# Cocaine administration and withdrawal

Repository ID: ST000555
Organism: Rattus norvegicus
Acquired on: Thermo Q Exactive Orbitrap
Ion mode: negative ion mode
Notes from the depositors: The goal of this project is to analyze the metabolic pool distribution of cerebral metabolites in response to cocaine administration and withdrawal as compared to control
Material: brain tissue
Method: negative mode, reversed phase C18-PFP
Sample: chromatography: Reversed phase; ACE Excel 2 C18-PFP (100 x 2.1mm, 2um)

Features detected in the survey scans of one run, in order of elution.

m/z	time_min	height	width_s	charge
486.8	3.14	2.3e5	2	1
484.8	3.14	1.5e5	2	1
488.8	3.14	1.2e5	2	1
509.0	3.14	7.7e4	2	1
507.0	3.14	4.6e4	2	1
511.0	3.14	3.9e4	2	1
754.0	3.14	3.9e4	2	1
752.0	3.14	3.9e4	2	1
528.2	3.15	6.8e4	2	1
996.6	3.15	4.0e4	2	1
998.7	3.15	3.9e4	2	1
337.1	3.28	5.8e4	2	1
801.0	3.29	3.9e4	2	1
895.7	3.46	2.5e5	2	-
895.0	3.46	2.2e5	2	1
952.2	3.46	1.8e5	2	1
850.7	3.46	9.1e4	2	1
937.0	3.47	4.8e4	3	-
596.5	3.47	4.8e4	2	-
894.2	3.48	5.9e4	3	-
329.2	3.49	4.3e4	2	1
723.3	3.53	9.5e4	2	-
774.0	3.54	8.1e4	2	1
619.1	3.54	4.6e4	2	-
748.0	3.59	6.9e4	2	1
798.7	3.59	5.2e4	4	-
799.0	3.59	7.5e4	3	-
638.9	3.59	5.1e4	2	1
451.4	3.62	1.5e5	2	1
513.1	3.63	7.9e4	2	1
410.3	3.67	4.3e4	3	1
933.6	3.69	3.6e4	3	1
881.8	3.72	3.7e4	3	1
806.1	3.75	4.3e4	3	-
997.8	3.76	4.1e4	3	1
830.9	3.80	6.0e4	2	1
615.0	3.82	9.0e4	2	-
869.5	3.82	3.9e4	4	1
869.5	3.82	4.3e4	3	1
457.2	3.83	3.8e4	2	1
665.8	3.84	6.9e4	2	1
887.9	3.84	3.7e4	3	1
609.9	3.87	3.6e4	3	-
795.7	3.91	5.4e4	3	1
596.9	3.92	1.3e5	3	1
647.7	3.93	6.0e4	2	1
680.3	3.95	5.2e4	3	1
766.4	4.03	4.1e4	2	1
158.2	4.08	2.4e6	2	1
157.3	4.08	4.3e5	2	-
156.3	4.08	6.7e4	2	-
487.3	4.11	9.9e5	2	1
243.2	4.11	2.9e5	2	1
509.3	4.11	1.2e5	2	1
975.4	4.11	1.1e5	2	1
997.4	4.11	6.6e4	2	1
531.3	4.11	3.6e4	2	1
444.2	4.12	6.5e4	2	1
283.2	4.13	1.5e5	2	1
410.3	4.16	3.9e4	2	1
444.3	4.18	1.4e5	2	1
446.3	4.22	3.7e4	2	1
414.3	4.25	6.4e4	2	1
804.3	4.26	4.8e4	4	-
803.9	4.26	3.8e4	2	1
549.4	4.30	3.7e4	2	1
285.2	4.40	3.7e5	2	1
142.2	4.40	4.0e4	2	-
444.3	4.45	7.8e4	2	1
471.3	4.45	7.2e4	2	1
309.2	4.45	6.2e4	2	1
471.3	4.52	1.3e5	2	1
493.3	4.52	4.8e4	2	1
333.2	4.53	2.9e5	2	1
157.1	4.61	7.7e4	2	1
335.2	4.62	5.9e4	2	1
239.1	4.63	7.8e4	2	1
293.2	4.65	5.4e5	2	1
376.9	4.65	5.3e4	2	1
311.2	4.67	7.8e5	2	1
333.3	4.67	7.3e4	2	1
155.1	4.67	6.7e4	2	-
243.1	4.68	2.9e5	2	1
305.1	4.70	5.8e4	2	1
335.2	4.71	4.4e4	2	1
422.3	4.73	5.0e4	2	1
380.0	4.81	1.2e5	2	1
382.0	4.81	6.2e4	2	1
422.3	4.82	1.0e5	2	1
313.3	4.86	3.6e5	2	1
213.1	4.86	4.4e4	2	1
156.2	4.86	4.1e4	2	-
277.2	4.87	5.5e4	2	1
361.2	4.89	6.3e4	2	1
397.3	4.89	4.9e4	2	1
189.2	4.90	9.4e5	3	-
229.2	4.90	3.7e4	2	-
190.2	4.91	5.9e6	2	1
241.2	4.91	7.9e5	2	1
215.1	4.91	7.5e4	2	1
